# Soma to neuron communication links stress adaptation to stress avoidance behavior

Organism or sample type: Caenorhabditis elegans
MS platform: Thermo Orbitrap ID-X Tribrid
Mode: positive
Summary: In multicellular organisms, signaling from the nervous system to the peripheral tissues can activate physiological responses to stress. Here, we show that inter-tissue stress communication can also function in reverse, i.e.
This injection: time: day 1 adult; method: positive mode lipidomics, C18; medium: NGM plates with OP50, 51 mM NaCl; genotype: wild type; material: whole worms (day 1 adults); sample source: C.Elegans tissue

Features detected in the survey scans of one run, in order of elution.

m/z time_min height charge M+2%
353.232 0.97 1.9e5 - -
257.138 0.97 1.7e5 - -
341.232 0.97 1.7e5 - -
315.180 0.97 1.6e5 - -
428.337 0.97 1.6e5 - -
574.286 1.00 8.7e5 1 -
287.175 1.00 5.5e5 - -
281.211 1.00 4.0e5 - -
368.352 1.00 3.9e5 - -
325.237 1.00 3.2e5 - -
698.390 1.00 2.9e5 - -
467.250 1.00 2.9e5 - -
306.206 1.00 2.7e5 - -
257.211 1.00 2.6e5 - -
279.093 1.00 2.5e5 - -
265.180 1.00 2.5e5 - -
450.270 1.00 2.5e5 - -
387.180 1.00 1.8e5 - -
462.242 1.00 1.8e5 - -
390.212 1.00 1.7e5 - -
419.775 1.03 1.3e6 2 -
838.541 1.03 8.9e5 1 -
255.195 1.03 8.2e5 - -
328.285 1.03 5.0e5 - -
330.264 1.03 3.7e5 - -
350.217 1.03 2.9e5 - -
416.264 1.03 2.8e5 - -
419.301 1.03 2.7e5 - -
353.269 1.03 2.1e5 - -
358.295 1.03 2.1e5 - -
478.301 1.03 2.0e5 - -
311.185 1.03 1.9e5 - -
326.233 1.03 1.8e5 - -
266.248 1.03 1.6e5 - -
504.348 1.05 8.8e5 2 -
452.225 1.05 6.1e5 - -
267.195 1.05 4.6e5 - -
269.211 1.05 4.5e5 - -
701.380 1.05 4.1e5 - -
339.253 1.05 3.6e5 - -
309.206 1.05 2.6e5 - -
279.232 1.05 2.2e5 - -
502.244 1.05 2.2e5 - -
326.269 1.05 2.1e5 - -
463.364 1.08 2.0e6 1 -
421.317 1.08 1.9e6 1 -
477.380 1.08 1.2e6 1 -
467.348 1.08 6.3e5 - -
277.143 1.08 6.1e5 - -
434.312 1.08 4.5e5 - -
384.311 1.08 2.4e5 - -
463.801 1.08 2.4e5 - -
299.121 1.08 2.2e5 - -
1007.689 1.08 1.8e5 - -
376.259 1.10 1.6e6 1 -
398.241 1.10 5.4e5 - -
415.179 1.10 4.0e5 - -
267.159 1.10 3.9e5 - -
460.248 1.10 3.8e5 - -
812.445 1.10 3.7e5 - -
297.206 1.10 3.6e5 - -
415.440 1.10 2.2e5 - -
271.154 1.10 1.9e5 - -
356.243 1.10 1.9e5 - -
545.322 1.13 8.3e5 1 -
439.199 1.13 5.7e5 - -
502.264 1.13 5.5e5 - -
447.257 1.13 4.9e5 - -
283.227 1.13 4.0e5 - -
295.227 1.13 3.4e5 - -
458.275 1.13 3.3e5 - -
453.209 1.13 3.1e5 - -
473.253 1.13 2.2e5 - -
337.274 1.13 1.8e5 - -
416.301 1.13 1.8e5 - -
448.254 1.15 1.1e6 - -
432.222 1.15 7.8e5 - -
818.359 1.15 4.0e5 - -
358.222 1.15 3.6e5 - -
502.280 1.15 3.2e5 - -
415.267 1.15 2.7e5 - -
464.302 1.15 2.0e5 - -
415.226 1.18 2.0e6 1 -
413.217 1.18 1.5e6 1 -
415.188 1.18 9.6e5 - -
415.240 1.18 6.4e5 - -
501.296 1.18 6.1e5 - -
507.281 1.18 4.9e5 - -
472.269 1.18 4.0e5 - -
486.285 1.18 3.6e5 - -
533.148 1.18 3.5e5 - -
460.286 1.18 3.3e5 - -
435.198 1.18 3.3e5 - -
476.264 1.18 3.1e5 - -
415.172 1.18 3.0e5 - -
313.237 1.18 3.0e5 - -
337.237 1.18 2.8e5 - -
400.305 1.18 2.5e5 - -
446.238 1.18 2.4e5 - -
344.280 1.18 2.4e5 - -
299.222 1.18 2.2e5 - -
263.128 1.18 2.2e5 - -
351.253 1.18 2.0e5 - -
270.315 1.20 2.1e6 1 -
432.253 1.20 1.4e6 - -
432.218 1.20 1.2e6 - -
250.118 1.20 1.0e6 - -
531.152 1.20 6.6e5 - -
277.107 1.20 6.1e5 - -
279.123 1.20 5.4e5 - -
268.227 1.20 5.3e5 - -
269.175 1.20 4.8e5 - -
530.344 1.20 3.6e5 - -
293.248 1.20 3.5e5 - -
757.448 1.20 2.9e5 - -
548.374 1.20 2.6e5 - -
513.180 1.20 2.1e5 - -
926.594 1.20 2.1e5 - -
281.143 1.20 1.8e5 - -
335.258 1.20 1.8e5 - -
415.197 1.23 1.5e6 1 -
314.305 1.23 1.5e6 - -
446.254 1.23 1.3e6 - -
489.304 1.23 1.1e6 - -
297.133 1.23 4.0e5 - -
598.382 1.23 2.8e5 - -
311.185 1.23 2.2e5 - -
301.165 1.23 2.1e5 - -
570.354 1.23 2.1e5 - -
341.232 1.23 1.6e5 - -
297.242 1.25 3.6e5 - -
281.175 1.25 3.6e5 - -
460.252 1.25 3.2e5 - -
431.206 1.25 2.2e5 - -
311.222 1.25 2.1e5 - -
283.190 1.28 4.7e5 - -
334.238 1.28 3.3e5 - -
367.247 1.28 1.7e5 - -
387.193 1.31 1.3e6 1 -
438.261 1.31 6.3e5 - -
266.248 1.31 5.5e5 - -
293.211 1.31 1.9e5 - -
351.243 1.31 1.9e5 3 -
743.433 1.33 4.8e5 1 -
307.227 1.33 4.4e5 1 -
289.216 1.33 2.4e5 - -
325.237 1.33 2.3e5 - -
504.280 1.33 2.1e5 - -
372.274 1.33 1.8e5 - -
263.082 1.36 3.2e5 - -
500.277 1.36 2.9e5 - -
321.242 1.36 2.8e5 - -
430.270 1.36 1.6e5 - -
370.295 1.38 6.1e5 1 -
513.809 1.38 3.3e5 - -
255.123 1.38 2.2e5 - -
372.238 1.38 2.0e5 - -
611.390 1.38 1.9e5 - -
304.300 1.41 5.8e5 - -
307.263 1.41 3.1e5 - -
325.274 1.41 2.7e5 - -
429.227 1.41 2.4e5 - -
358.295 1.43 3.7e5 - -
265.216 1.43 3.5e5 - -
518.275 1.43 2.0e5 - -
490.243 1.43 1.8e5 - -
546.270 1.43 1.6e5 - -
388.242 1.46 8.1e5 1 -
1051.715 1.46 6.5e5 1 28
304.175 1.46 3.2e5 - -
420.311 1.46 2.5e5 - -
368.316 1.46 2.5e5 - -
526.361 1.48 2.1e6 2 -
516.308 1.48 9.9e5 1 -
503.324 1.48 8.3e5 1 33
567.364 1.48 7.1e5 1 -
625.442 1.48 6.2e5 1 -
528.309 1.48 1.8e5 - -
402.285 1.48 1.7e5 - -
584.306 1.51 3.6e5 - -
309.242 1.51 3.4e5 - -
561.231 1.51 2.9e5 1 -
564.338 1.51 2.2e5 - -
452.277 1.53 3.1e5 - -
559.301 1.53 2.3e5 - -
280.263 1.53 2.3e5 - -
496.303 1.53 1.6e5 - -
274.165 1.56 3.2e5 - -
311.258 1.56 2.2e5 - -
534.289 1.56 1.9e5 - -
506.257 1.56 1.7e5 - -
251.201 1.59 6.3e5 1 -
253.216 1.59 2.3e5 - -
480.280 1.59 1.7e5 - -
318.191 1.61 8.9e5 - -
334.186 1.61 7.6e5 - -
376.233 1.61 5.1e5 1 -
474.306 1.61 1.8e5 - -
311.146 1.61 1.7e5 - -
430.280 1.61 1.6e5 - -
641.437 1.64 2.5e5 - -
478.301 1.64 2.2e5 - -
576.369 1.64 2.2e5 2 -
512.285 1.66 1.9e6 1 4
395.206 1.66 8.2e5 1 -
467.227 1.66 7.5e5 1 -
266.150 1.66 5.2e5 - -
525.281 1.66 3.6e5 1 -
696.387 1.66 3.4e5 1 -
587.333 1.66 2.8e5 1 -
492.308 1.66 2.5e5 1 -
510.270 1.66 2.4e5 - -
489.209 1.69 1.2e6 1 -
554.332 1.69 7.3e5 1 -
452.322 1.69 4.1e5 - -
568.348 1.69 2.3e5 - -
376.197 1.69 1.7e5 - -
540.317 1.69 1.6e5 - -
336.202 1.71 4.5e5 - -
294.206 1.71 2.4e5 - -
416.264 1.71 1.9e5 - -
857.464 1.71 1.9e5 - -
388.242 1.74 3.9e5 1 -
711.407 1.74 1.8e5 - -
324.261 1.74 1.6e5 - -
298.347 1.76 2.6e5 - -
367.321 1.76 2.2e5 - -
384.347 1.76 2.1e5 - -
257.138 1.76 2.1e5 - -
542.297 1.76 1.7e5 - -
564.306 1.79 1.5e6 1 -
433.178 1.79 8.3e5 1 31
256.227 1.79 7.7e5 1 -
478.236 1.79 7.4e5 1 35
472.291 1.79 6.7e5 1 -
442.791 1.79 3.9e5 - -
450.204 1.79 2.9e5 - -
491.231 1.79 2.3e5 - -
503.325 1.81 7.3e5 1 31
267.232 1.81 5.8e5 1 -
323.258 1.84 6.7e5 - -
422.327 1.84 5.1e5 1 -
274.274 1.84 4.1e5 - -
522.259 1.84 3.1e5 - -
288.181 1.84 3.0e5 - -
778.429 1.84 2.0e5 - -
323.222 1.84 1.9e5 - -
345.191 1.84 1.8e5 - -
530.323 1.84 1.7e5 - -
299.149 1.84 1.6e5 - -
480.308 1.86 9.2e5 1 -
372.311 1.86 5.4e5 - -
484.384 1.86 2.0e5 - -
340.285 1.86 1.8e5 - -
430.961 1.86 1.7e5 - -
528.411 1.86 1.6e5 - -
640.361 1.89 1.1e6 1 -
561.364 1.89 8.5e5 2 -
1121.721 1.89 3.1e5 1 -
428.337 1.89 1.7e5 - -
645.937 1.92 3.4e5 2 -
440.358 1.92 2.4e5 - -
325.201 1.92 2.2e5 - -
330.191 1.92 2.0e5 - -
268.263 1.94 1.2e6 1 -
286.274 1.94 1.1e6 1 -
357.215 1.94 5.6e5 2 -
735.404 1.94 4.9e5 1 -
540.306 1.94 2.9e5 1 -
294.243 1.94 2.4e5 - -
396.332 1.94 2.1e5 - -
476.277 1.97 7.2e5 1 -
438.261 1.97 3.5e5 - -
376.269 1.97 1.7e5 - -
567.364 1.99 7.2e5 1 -
666.377 1.99 2.3e5 - -
286.157 1.99 1.9e5 - -
383.168 1.99 1.6e5 - -
464.277 1.99 1.6e5 - -
468.308 2.02 1.6e6 1 -
267.172 2.02 9.5e5 - -
291.253 2.02 3.7e5 - -
528.272 2.02 3.0e5 1 -
328.204 2.02 2.5e5 - -
335.279 2.02 2.0e5 - -
352.306 2.02 1.6e5 - -
506.323 2.04 5.8e5 1 -
269.247 2.04 3.8e5 1 -
334.178 2.04 3.1e5 - -
398.326 2.07 7.4e5 1 -
668.393 2.07 2.3e5 1 -
448.342 2.09 4.7e5 1 -
426.262 2.12 9.3e5 1 -
379.216 2.12 2.4e5 - -
271.154 2.12 1.8e5 - -
682.371 2.14 4.6e5 1 -
452.277 2.14 4.6e5 1 -
292.225 2.14 2.4e5 - -
324.217 2.17 1.0e6 1 -
399.250 2.17 5.5e5 1 -
317.115 2.17 3.7e5 - -
579.293 2.17 2.9e5 1 -
494.324 2.19 1.9e6 1 5
502.293 2.19 1.2e6 - -
332.331 2.19 3.9e5 - -
270.279 2.19 3.8e5 - -
395.100 2.19 2.3e5 - -
605.390 2.19 2.0e5 - -
386.326 2.22 8.4e5 1 -
258.243 2.22 7.0e5 1 -
566.321 2.22 3.6e5 1 -
316.175 2.22 2.4e5 - -
444.332 2.22 2.0e5 - -
692.392 2.27 5.0e5 1 -
295.263 2.27 2.9e5 - -
542.426 2.27 2.1e5 - -
320.258 2.30 3.7e5 - -
498.400 2.30 2.7e5 1 -
598.382 2.32 2.1e5 - -
906.512 2.32 2.0e5 1 -
424.342 2.35 1.3e6 1 -
922.507 2.35 2.7e5 1 -
390.212 2.35 2.1e5 - -
706.408 2.37 1.2e6 1 12
503.296 2.37 3.6e5 - -
454.374 2.37 3.3e5 - -
504.306 2.40 4.9e5 1 -
351.289 2.40 1.8e5 - -
380.228 2.42 4.2e5 - -
682.408 2.42 4.2e5 1 -
410.348 2.42 3.7e5 - -
642.377 2.42 3.1e5 1 -
349.295 2.42 2.3e5 - -
272.149 2.42 2.1e5 - -
381.188 2.42 1.6e5 - -
272.295 2.45 8.9e5 1 -
500.275 2.45 4.5e5 - -
337.274 2.45 4.4e5 - -
513.809 2.45 2.5e5 2 -
492.280 2.45 2.3e5 - -
366.321 2.45 2.3e5 - -
363.221 2.45 2.0e5 - -
476.312 2.45 1.6e5 - -
350.327 2.47 1.8e5 - -
296.258 2.50 7.9e5 1 -
322.295 2.50 1.7e5 - -
542.322 2.52 8.6e5 1 -
305.269 2.52 6.6e5 1 -
283.154 2.52 2.4e5 - -
327.250 2.52 2.0e5 - -
520.312 2.52 1.8e5 - -
360.202 2.55 2.4e5 - -
842.453 2.57 1.9e5 - -
756.444 2.57 1.7e5 - -
269.139 2.57 1.7e5 - -
326.378 2.60 5.5e5 - -
372.347 2.60 3.1e5 - -
580.360 2.60 3.0e5 1 -
655.398 2.60 2.5e5 2 -
619.380 2.60 1.8e5 - -
600.468 2.60 1.8e5 - -
622.370 2.60 1.7e5 - -
452.249 2.62 2.5e5 - -
314.305 2.62 1.8e5 - -
436.254 2.65 3.8e5 - -
590.426 2.65 1.7e5 - -
618.376 2.68 4.3e5 - -
434.238 2.68 2.4e5 - -
556.442 2.68 2.1e5 - -
284.331 2.68 1.8e5 - -
327.381 2.68 1.6e5 - -
724.418 2.68 1.6e5 - -
667.950 2.70 1.2e6 2 -
506.287 2.70 7.8e5 1 -
450.358 2.70 3.5e5 - -
512.416 2.70 2.7e5 - -
476.285 2.70 2.6e5 - -
1334.893 2.70 2.4e5 1 -
546.400 2.70 1.8e5 - -
694.408 2.70 1.7e5 - -
306.240 2.73 6.5e5 1 -
445.636 2.73 4.2e5 3 -
564.295 2.73 2.3e5 - -
583.377 2.75 1.9e6 2 -
346.274 2.75 8.1e5 1 -
1165.747 2.75 6.7e5 1 31
389.254 2.75 2.5e5 - -
368.256 2.75 1.9e5 - -
325.274 2.78 4.3e5 - -
298.347 2.78 2.5e5 - -
662.402 2.78 1.8e5 - -
502.374 2.78 1.7e5 - -
506.333 2.78 1.7e5 - -
392.228 2.80 5.4e5 - -
468.389 2.80 3.6e5 - -
488.274 2.80 2.2e5 - -
458.347 2.80 1.8e5 - -
504.308 2.83 2.1e6 1 -
307.263 2.83 2.8e5 - -
281.247 2.83 2.1e5 - -
